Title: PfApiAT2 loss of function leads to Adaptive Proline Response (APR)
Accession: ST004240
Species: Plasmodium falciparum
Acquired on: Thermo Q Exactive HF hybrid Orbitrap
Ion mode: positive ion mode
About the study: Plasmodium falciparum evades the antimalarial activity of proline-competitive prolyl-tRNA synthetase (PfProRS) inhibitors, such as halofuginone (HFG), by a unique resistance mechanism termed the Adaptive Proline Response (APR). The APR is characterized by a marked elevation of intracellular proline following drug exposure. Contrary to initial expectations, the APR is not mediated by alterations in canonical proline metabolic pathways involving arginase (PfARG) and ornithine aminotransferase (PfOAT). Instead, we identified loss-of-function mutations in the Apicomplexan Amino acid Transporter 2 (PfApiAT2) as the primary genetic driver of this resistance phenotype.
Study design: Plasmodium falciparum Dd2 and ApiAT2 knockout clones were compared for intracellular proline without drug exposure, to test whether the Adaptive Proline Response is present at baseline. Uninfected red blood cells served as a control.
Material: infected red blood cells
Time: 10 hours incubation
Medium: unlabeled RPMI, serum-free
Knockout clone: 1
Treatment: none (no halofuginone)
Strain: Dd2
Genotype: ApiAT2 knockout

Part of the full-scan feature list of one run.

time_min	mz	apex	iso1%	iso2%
3.06	74.352	1.5e6	-	-
3.07	74.574	4.1e5	-	-
3.07	74.096	9.9e5	-	-
3.08	108.081	5.2e5	-	-
3.08	74.352	1.4e6	-	-
3.10	118.065	5.6e5	-	-
3.10	74.352	1.4e6	-	-
3.14	668.146	1.1e6	-	-
3.14	108.081	6.3e5	-	-
3.14	616.227	3.9e5	-	-
3.14	267.097	3.6e5	16	-
3.15	72.460	3.4e5	-	-
3.17	72.460	3.0e5	-	-
3.18	120.045	2.6e5	-	-
3.18	74.096	1.4e6	-	-
3.19	675.136	4.1e5	-	-
3.22	686.112	3.6e5	-	-
3.23	650.135	1.1e6	-	-
3.23	186.213	3.3e5	-	-
3.23	651.143	3.1e6	-	-
3.23	667.138	1.4e6	-	-
3.23	674.133	1.2e6	-	-
3.23	108.081	1.1e6	-	-
3.23	74.352	1.1e6	-	-
3.23	192.051	1.0e6	-	-
3.23	666.130	8.8e5	-	-
3.23	703.139	7.9e5	36	60
3.23	631.161	4.4e5	-	-
3.23	676.130	4.1e5	52	-
3.23	688.110	3.0e5	-	-
3.23	669.133	2.8e5	-	-
3.25	74.096	1.8e6	-	-
3.25	108.081	9.3e5	-	-
3.25	102.128	4.3e5	12	-
3.25	125.090	3.5e5	-	-
3.30	123.081	3.0e5	-	-
3.30	97.040	2.9e5	-	-
3.31	355.062	3.4e6	21	-
3.31	113.035	1.9e6	-	-
3.31	220.118	4.7e5	-	-
3.31	74.352	4.0e5	-	-
3.33	114.091	8.6e5	-	-
3.33	170.081	4.6e5	-	-
3.34	102.128	5.2e5	-	-
3.35	108.081	1.2e6	-	-
3.35	348.126	3.2e5	-	-
3.39	347.123	1.6e6	-	-
3.40	115.095	5.6e5	-	-
3.41	186.213	3.6e5	-	-
3.42	212.164	6.8e5	-	-
3.43	669.150	2.8e5	-	-
3.43	186.213	3.4e5	-	-
3.45	670.144	3.1e5	-	-
3.45	152.070	3.9e5	-	-
3.45	115.095	1.4e6	-	-
3.45	102.128	5.2e5	-	-
3.46	74.096	2.0e6	-	-
3.46	123.081	3.6e5	-	-
3.47	186.213	3.8e5	-	-
3.50	632.170	2.5e6	40	-
3.50	685.173	1.1e6	45	37
3.50	144.065	5.2e5	-	-
3.51	115.095	1.9e6	4	-
3.51	250.987	1.3e6	-	-
3.52	208.063	9.0e5	-	-
3.55	102.128	5.3e5	-	-
3.56	108.081	1.5e6	-	-
3.59	74.096	2.6e6	-	-
3.61	108.081	1.5e6	-	-
3.62	138.055	3.3e5	-	-
3.62	186.213	4.7e5	-	-
3.65	274.175	4.1e5	-	-
3.65	124.087	2.2e6	-	-
3.67	74.096	2.8e6	-	-
3.67	118.065	6.9e5	-	-
3.67	108.081	1.6e6	-	-
3.69	102.128	5.7e5	-	-
3.70	123.055	7.9e5	-	-
3.71	124.087	3.0e6	-	-
3.71	81.053	7.1e5	-	-
3.71	731.179	2.1e6	42	36
3.71	714.151	5.5e5	-	-
3.71	186.213	5.5e5	-	-
3.72	676.180	2.7e5	-	-
3.72	124.039	6.5e5	-	-
3.72	759.209	2.6e5	-	-
3.74	186.213	5.9e5	-	-
3.75	108.081	1.7e6	-	-
3.75	734.179	3.1e5	-	-
3.75	187.219	2.8e5	-	-
3.75	124.039	9.0e5	-	-
3.75	125.090	2.9e5	-	-
3.77	170.081	8.5e5	-	-
3.77	334.302	6.0e5	-	-
3.79	186.213	6.4e5	-	-
3.80	108.081	2.0e6	8	-
3.80	74.096	2.5e6	-	-
3.80	130.159	2.2e6	-	-
3.80	124.039	9.4e5	-	-
3.80	265.003	4.9e5	-	-
3.80	100.076	3.3e5	-	-
3.81	104.107	3.5e5	-	-
3.81	80.948	3.1e5	-	-
3.81	339.288	2.7e5	-	-
3.82	114.092	2.3e6	-	-
3.82	187.219	3.7e5	-	-
3.84	130.159	2.6e6	-	-
3.84	74.096	2.6e6	-	-
3.84	114.092	2.1e6	-	-
3.84	170.081	9.4e5	10	-
3.84	186.213	6.7e5	-	-
3.84	651.144	1.1e6	-	-
3.84	653.140	4.0e5	-	-
3.86	80.948	4.1e5	-	-
3.87	187.219	3.3e5	-	-
3.87	125.090	2.8e5	-	-
3.88	130.159	3.1e6	-	-
3.88	194.067	1.5e6	10	-
3.89	108.081	2.0e6	-	-
3.91	74.096	2.2e6	-	-
3.92	107.070	2.7e5	-	-
3.93	701.174	2.7e5	-	-
3.93	130.159	3.2e6	-	-
3.93	114.092	1.0e6	-	-
3.93	670.182	6.7e5	60	-
3.93	745.231	4.5e5	-	-
3.94	151.096	1.3e6	10	-
3.94	186.213	8.3e5	-	-
3.94	118.065	7.0e5	-	-
3.94	662.201	4.4e5	42	-
3.94	187.218	3.9e5	-	-
3.94	702.169	2.8e5	-	-
3.95	719.197	9.2e5	-	-
3.95	699.164	5.2e5	-	-
3.95	73.798	2.7e5	-	-
3.97	720.199	3.5e5	-	-
3.97	717.199	2.5e6	43	-
3.97	700.171	7.6e5	-	-
3.97	118.065	5.9e5	-	-
3.97	334.331	4.0e5	-	-
3.97	671.155	3.2e5	-	-
4.00	108.081	2.3e6	-	-
4.00	102.128	6.5e5	-	-
4.00	118.065	6.1e5	-	-
4.00	620.435	2.6e5	-	-
4.00	618.154	1.6e6	-	-
4.00	334.326	2.9e5	-	-
4.01	214.085	4.7e5	-	-
4.01	80.049	4.7e5	-	-
4.01	89.060	3.0e5	-	-
4.01	187.219	3.7e5	-	-
4.02	80.948	3.9e5	-	-
4.03	186.213	9.9e5	-	-
4.03	104.107	5.5e5	-	-
4.03	338.341	5.1e5	25	-
4.03	339.288	3.5e5	24	-
4.03	638.570	3.3e5	36	-
4.03	612.555	3.2e5	33	-
4.03	313.273	2.6e5	26	-
4.03	651.144	1.5e6	57	25
4.03	187.219	4.1e5	-	-
4.03	655.134	3.9e5	-	-
4.04	121.040	1.0e6	-	-
4.04	124.087	3.7e6	-	-
4.05	619.158	6.2e5	-	-
4.05	671.180	3.6e5	-	-
4.05	139.050	1.9e6	-	-
4.05	654.130	9.5e5	-	-
4.05	656.128	4.1e5	-	-
4.06	664.161	3.3e5	-	-
4.06	108.081	2.6e6	-	-
4.08	74.096	2.4e6	-	-
4.09	139.050	2.3e6	-	-
4.09	114.091	6.2e5	-	-
4.10	651.144	1.2e6	-	-
4.10	186.213	1.0e6	-	-
4.10	187.219	4.2e5	-	-
4.11	118.065	7.1e5	-	-
4.12	124.087	3.7e6	-	-
4.12	114.092	5.4e5	-	-
4.14	108.081	2.6e6	-	-
4.14	121.040	2.2e6	-	-
4.14	139.050	2.6e6	-	-
4.16	121.040	2.0e6	-	-
4.16	187.219	5.2e5	-	-
4.17	108.081	2.7e6	-	-
4.17	74.096	2.5e6	-	-
4.17	214.180	3.3e5	-	-
4.17	124.087	3.7e6	-	-
4.18	186.213	1.1e6	-	-
4.19	80.948	3.7e5	-	-
4.19	669.179	2.6e6	45	32
4.19	614.180	6.3e5	38	-
4.19	339.288	5.2e5	37	-
4.19	313.273	4.0e5	-	-
4.19	638.571	3.9e5	38	-
4.19	612.555	3.8e5	-	-
4.19	652.150	1.0e6	20	33
4.20	697.209	5.0e5	39	39
4.20	651.184	1.3e6	25	-
